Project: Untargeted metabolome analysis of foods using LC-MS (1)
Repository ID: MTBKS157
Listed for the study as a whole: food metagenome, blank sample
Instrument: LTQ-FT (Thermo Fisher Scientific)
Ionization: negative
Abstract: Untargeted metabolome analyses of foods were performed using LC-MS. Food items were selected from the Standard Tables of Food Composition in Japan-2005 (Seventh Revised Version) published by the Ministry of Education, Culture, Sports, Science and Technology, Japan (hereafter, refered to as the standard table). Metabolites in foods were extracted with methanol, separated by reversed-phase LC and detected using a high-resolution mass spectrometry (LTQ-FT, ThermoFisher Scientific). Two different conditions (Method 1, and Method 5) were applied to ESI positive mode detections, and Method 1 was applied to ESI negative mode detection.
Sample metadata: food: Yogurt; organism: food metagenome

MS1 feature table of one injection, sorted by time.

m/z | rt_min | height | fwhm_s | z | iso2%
690.533 | 37.98 | 1.1e4 | 25 | - | -
1285.705 | 37.98 | 8.1e3 | 12 | 1 | -
552.436 | 37.98 | 7.5e3 | 26 | - | -
773.303 | 37.98 | 7.3e3 | 14 | - | -
394.603 | 37.98 | 6.0e3 | 21 | - | -
986.470 | 38.02 | 4.0e4 | 13 | 2 | -
1239.298 | 38.02 | 1.6e4 | 18 | 3 | -
995.553 | 38.02 | 1.2e4 | 24 | 1 | 20
1256.071 | 38.02 | 1.0e4 | 13 | 2 | -
1026.472 | 38.02 | 7.2e3 | 13 | 1 | -
1106.500 | 38.06 | 3.3e4 | 10 | 2 | -
1088.002 | 38.06 | 2.9e4 | 13 | 2 | -
1376.006 | 38.06 | 8.7e3 | 10 | 1 | -
921.949 | 38.11 | 1.2e4 | 13 | 2 | -
911.464 | 38.11 | 1.2e4 | 13 | - | -
1376.341 | 38.11 | 7.4e3 | 10 | 3 | -
690.521 | 38.11 | 6.9e3 | 13 | - | -
255.089 | 38.15 | 2.1e4 | 10 | 1 | -
904.453 | 38.15 | 7.9e3 | 10 | - | -
1224.264 | 38.15 | 6.0e3 | 10 | 3 | -
465.163 | 38.19 | 1.7e4 | 14 | - | -
616.135 | 38.23 | 1.7e4 | 19 | 1 | -
604.243 | 38.23 | 1.4e4 | 19 | 2 | -
797.274 | 38.23 | 1.1e4 | 12 | - | -
1327.655 | 38.23 | 7.5e3 | 11 | 3 | -
690.499 | 38.23 | 7.4e3 | 14 | - | -
1209.494 | 38.23 | 6.9e3 | 17 | 1 | -
1059.431 | 38.27 | 7.7e3 | 14 | 1 | -
1116.010 | 38.27 | 6.0e3 | 11 | 2 | -
613.793 | 38.30 | 7.1e3 | 31 | - | -
516.304 | 38.34 | 1.9e4 | 14 | 1 | -
910.444 | 38.34 | 1.0e4 | 11 | 1 | -
834.429 | 38.34 | 6.1e3 | 14 | 2 | -
923.960 | 38.38 | 3.6e4 | 11 | 2 | -
896.933 | 38.38 | 1.9e4 | 11 | 2 | -
1340.616 | 38.38 | 1.7e4 | 12 | 3 | -
970.446 | 38.38 | 9.1e3 | 9 | 2 | -
824.314 | 38.38 | 7.8e3 | 16 | 1 | -
239.997 | 38.42 | 3.1e4 | 18 | - | -
689.330 | 38.42 | 1.4e4 | 14 | 2 | -
1410.750 | 38.42 | 1.3e4 | 14 | 2 | -
631.346 | 38.42 | 9.6e3 | 14 | 1 | -
817.431 | 38.42 | 8.9e3 | 12 | - | -
1326.207 | 38.42 | 8.3e3 | 12 | 2 | -
160.040 | 38.42 | 8.1e3 | 12 | - | -
1433.751 | 38.42 | 8.1e3 | 10 | 2 | -
1011.408 | 38.42 | 5.8e3 | 14 | 1 | -
1017.547 | 38.46 | 3.5e4 | 12 | 1 | 13
1063.554 | 38.46 | 2.6e4 | 12 | 1 | 18
613.784 | 38.46 | 7.8e3 | 7 | - | -
1345.717 | 38.50 | 1.9e4 | 12 | 1 | -
1217.553 | 38.50 | 1.7e4 | 12 | 1 | 20
943.947 | 38.50 | 6.9e3 | 10 | - | -
239.997 | 38.54 | 4.1e4 | 15 | 1 | 5
720.357 | 38.54 | 3.1e4 | 14 | 1 | -
714.350 | 38.54 | 1.4e4 | 14 | 1 | -
1049.454 | 38.54 | 1.1e4 | 14 | 1 | -
160.040 | 38.54 | 1.0e4 | 18 | - | -
1220.565 | 38.54 | 7.6e3 | 20 | 1 | -
783.437 | 38.54 | 6.6e3 | 11 | - | -
613.843 | 38.54 | 6.2e3 | 18 | - | -
1148.686 | 38.58 | 2.4e4 | 13 | 1 | 23
871.425 | 38.58 | 2.1e4 | 11 | 2 | -
1194.691 | 38.58 | 1.3e4 | 13 | 1 | 21
1232.564 | 38.58 | 8.1e3 | 13 | 1 | -
886.453 | 38.58 | 7.0e3 | 13 | 1 | -
1355.288 | 38.58 | 6.9e3 | 13 | - | -
1051.923 | 38.62 | 3.0e4 | 11 | 2 | -
890.447 | 38.62 | 1.6e4 | 26 | 1 | -
849.909 | 38.65 | 3.2e4 | 13 | 2 | -
494.237 | 38.65 | 3.0e4 | 11 | - | -
1230.487 | 38.65 | 2.4e4 | 11 | 1 | 21
711.327 | 38.65 | 1.2e4 | 13 | 2 | -
613.822 | 38.65 | 1.1e4 | 15 | - | -
1043.397 | 38.65 | 8.5e3 | 11 | - | -
552.440 | 38.65 | 7.4e3 | 11 | - | -
1027.433 | 38.65 | 6.6e3 | 13 | - | -
160.041 | 38.65 | 6.5e3 | 20 | - | -
646.332 | 38.72 | 3.6e4 | 13 | - | -
146.282 | 38.72 | 1.2e4 | 6 | - | -
731.432 | 38.72 | 6.6e3 | 15 | 1 | 28
1134.658 | 38.75 | 1.1e4 | 13 | 1 | -
785.315 | 38.75 | 9.8e3 | 13 | 1 | -
829.374 | 38.75 | 9.2e3 | 11 | 1 | -
799.384 | 38.75 | 8.7e3 | 13 | 1 | -
831.321 | 38.75 | 8.2e3 | 11 | 1 | -
988.470 | 38.75 | 7.5e3 | 9 | 2 | -
732.420 | 38.75 | 7.3e3 | 13 | 1 | -
701.385 | 38.75 | 7.1e3 | 13 | - | -
731.373 | 38.79 | 2.5e4 | 20 | 1 | 15
731.355 | 38.79 | 1.9e4 | 11 | 1 | 10
1040.509 | 38.79 | 1.5e4 | 13 | 1 | -
690.519 | 38.79 | 1.4e4 | 7 | - | -
613.797 | 38.79 | 1.2e4 | 9 | - | -
815.358 | 38.79 | 1.2e4 | 11 | 1 | -
424.940 | 38.79 | 7.6e3 | 16 | - | -
1005.412 | 38.79 | 6.3e3 | 13 | 1 | -
731.455 | 38.79 | 6.1e3 | 9 | 1 | -
1039.504 | 38.83 | 1.1e4 | 16 | - | -
1198.673 | 38.86 | 2.9e4 | 11 | 1 | 19
729.316 | 38.86 | 1.9e4 | 11 | 2 | -
1129.477 | 38.90 | 1.9e4 | 17 | 1 | 21
793.837 | 38.90 | 8.5e3 | 11 | 2 | -
1012.481 | 38.94 | 9.6e3 | 40 | 2 | -
1354.959 | 38.94 | 9.5e3 | 13 | 1 | -
1355.293 | 38.94 | 8.6e3 | 13 | - | -
951.465 | 38.94 | 6.4e3 | 11 | - | -
1355.627 | 38.94 | 6.2e3 | 9 | - | -
531.258 | 38.94 | 6.1e3 | 15 | - | -
942.388 | 38.98 | 1.4e4 | 11 | 1 | -
177.698 | 38.98 | 1.2e4 | 13 | - | -
910.451 | 38.98 | 1.1e4 | 11 | 1 | -
693.796 | 38.98 | 1.1e4 | 15 | 2 | -
690.537 | 38.98 | 1.1e4 | 17 | - | -
926.425 | 38.98 | 1.1e4 | 11 | 1 | -
1162.487 | 38.98 | 8.6e3 | 11 | 1 | -
1426.635 | 38.98 | 8.5e3 | 13 | 1 | -
988.395 | 38.98 | 7.4e3 | 11 | 1 | -
1381.051 | 38.98 | 6.9e3 | 32 | - | -
941.380 | 38.98 | 6.0e3 | 11 | - | -
888.438 | 39.01 | 2.4e4 | 17 | 1 | -
1380.630 | 39.01 | 1.5e4 | 13 | 1 | -
613.825 | 39.01 | 1.3e4 | 19 | - | -
734.825 | 39.01 | 1.1e4 | 13 | 2 | -
735.815 | 39.01 | 9.3e3 | 10 | 2 | -
789.191 | 39.01 | 9.0e3 | 22 | - | -
690.547 | 39.04 | 1.3e4 | 24 | - | -
552.442 | 39.04 | 9.3e3 | 21 | - | -
424.955 | 39.04 | 7.1e3 | 24 | - | -
394.603 | 39.04 | 6.5e3 | 32 | - | -
1473.737 | 39.04 | 5.9e3 | 13 | 2 | -
826.382 | 39.04 | 5.9e3 | 10 | 2 | -
732.380 | 39.08 | 1.2e4 | 10 | - | -
613.817 | 39.08 | 1.0e4 | 21 | - | -
1295.741 | 39.11 | 2.4e4 | 11 | 1 | 37
776.388 | 39.11 | 1.9e4 | 11 | 1 | -
1249.735 | 39.11 | 1.8e4 | 11 | 1 | 24
1229.045 | 39.11 | 7.6e3 | 9 | 2 | -
776.890 | 39.11 | 7.2e3 | 11 | 2 | -
775.384 | 39.15 | 2.2e4 | 14 | - | -
613.808 | 39.15 | 8.1e3 | 9 | - | -
1204.168 | 39.19 | 1.6e4 | 10 | 2 | -
744.365 | 39.19 | 6.5e3 | 12 | 2 | -
1382.667 | 39.23 | 1.8e4 | 17 | 1 | 32
613.789 | 39.23 | 6.3e3 | 8 | - | -
690.827 | 39.27 | 2.3e4 | 19 | 2 | -
1090.528 | 39.32 | 1.5e4 | 13 | 1 | -
431.132 | 39.32 | 1.4e4 | 17 | - | -
782.393 | 39.32 | 9.3e3 | 10 | 2 | -
929.459 | 39.32 | 6.3e3 | 12 | - | -
876.411 | 39.36 | 1.4e4 | 12 | 1 | -
630.347 | 39.36 | 7.2e3 | 14 | - | -
613.827 | 39.40 | 7.3e3 | 11 | - | -
1392.234 | 39.43 | 3.7e4 | 9 | 1 | -
713.350 | 39.43 | 1.9e4 | 11 | 2 | -
707.340 | 39.43 | 1.2e4 | 11 | 2 | -
726.859 | 39.43 | 8.1e3 | 11 | 2 | -
706.352 | 39.43 | 7.4e3 | 11 | 2 | -
953.378 | 39.46 | 1.7e4 | 13 | 1 | -
722.320 | 39.46 | 1.6e4 | 11 | 2 | -
690.519 | 39.46 | 1.1e4 | 15 | - | -
702.369 | 39.46 | 1.0e4 | 11 | 2 | -
1391.654 | 39.46 | 9.7e3 | 11 | 1 | 23
729.373 | 39.46 | 9.4e3 | 11 | 2 | -
721.817 | 39.46 | 8.5e3 | 11 | - | -
789.162 | 39.46 | 8.2e3 | 23 | - | -
714.340 | 39.46 | 7.7e3 | 11 | 2 | -
139.075 | 39.46 | 7.0e3 | 11 | - | -
686.357 | 39.46 | 6.0e3 | 9 | - | -
1381.005 | 39.46 | 6.0e3 | 23 | - | -
918.479 | 39.50 | 3.5e4 | 13 | 1 | -
631.346 | 39.50 | 2.1e4 | 17 | 1 | -
613.790 | 39.50 | 9.5e3 | 15 | - | -
1444.785 | 39.50 | 9.5e3 | 9 | 1 | -
1224.614 | 39.50 | 6.7e3 | 15 | 1 | -
1157.538 | 39.54 | 7.9e3 | 46 | - | -
1021.573 | 39.58 | 2.8e4 | 11 | 1 | 19
1040.410 | 39.58 | 1.4e4 | 13 | 1 | 17
644.362 | 39.58 | 9.3e3 | 11 | 1 | -
519.701 | 39.58 | 8.5e3 | 13 | - | -
613.831 | 39.61 | 9.0e3 | 13 | - | -
1446.002 | 39.65 | 6.0e3 | 16 | - | -
1297.931 | 39.68 | 1.7e4 | 11 | 3 | -
1097.479 | 39.68 | 1.2e4 | 11 | 1 | 15
1157.037 | 39.68 | 6.8e3 | 30 | 1 | -
744.348 | 39.68 | 6.0e3 | 24 | - | -
687.357 | 39.73 | 4.0e4 | 12 | 1 | -
873.402 | 39.73 | 6.8e3 | 19 | - | -
935.422 | 39.73 | 6.4e3 | 12 | 1 | -
1313.699 | 39.73 | 6.3e3 | 10 | 1 | -
657.325 | 39.77 | 2.8e4 | 17 | 1 | -
1123.469 | 39.77 | 2.1e4 | 16 | 1 | 14
561.231 | 39.77 | 9.7e3 | 15 | - | -
486.257 | 39.81 | 2.2e4 | 14 | 1 | -
1302.076 | 39.85 | 1.2e4 | 12 | 2 | -
1105.948 | 39.85 | 1.1e4 | 17 | 2 | -
1386.721 | 39.85 | 7.3e3 | 17 | 2 | -
943.487 | 39.89 | 4.0e4 | 14 | 2 | -
966.490 | 39.89 | 2.3e4 | 14 | 2 | -
1195.624 | 39.89 | 1.5e4 | 14 | 1 | 24
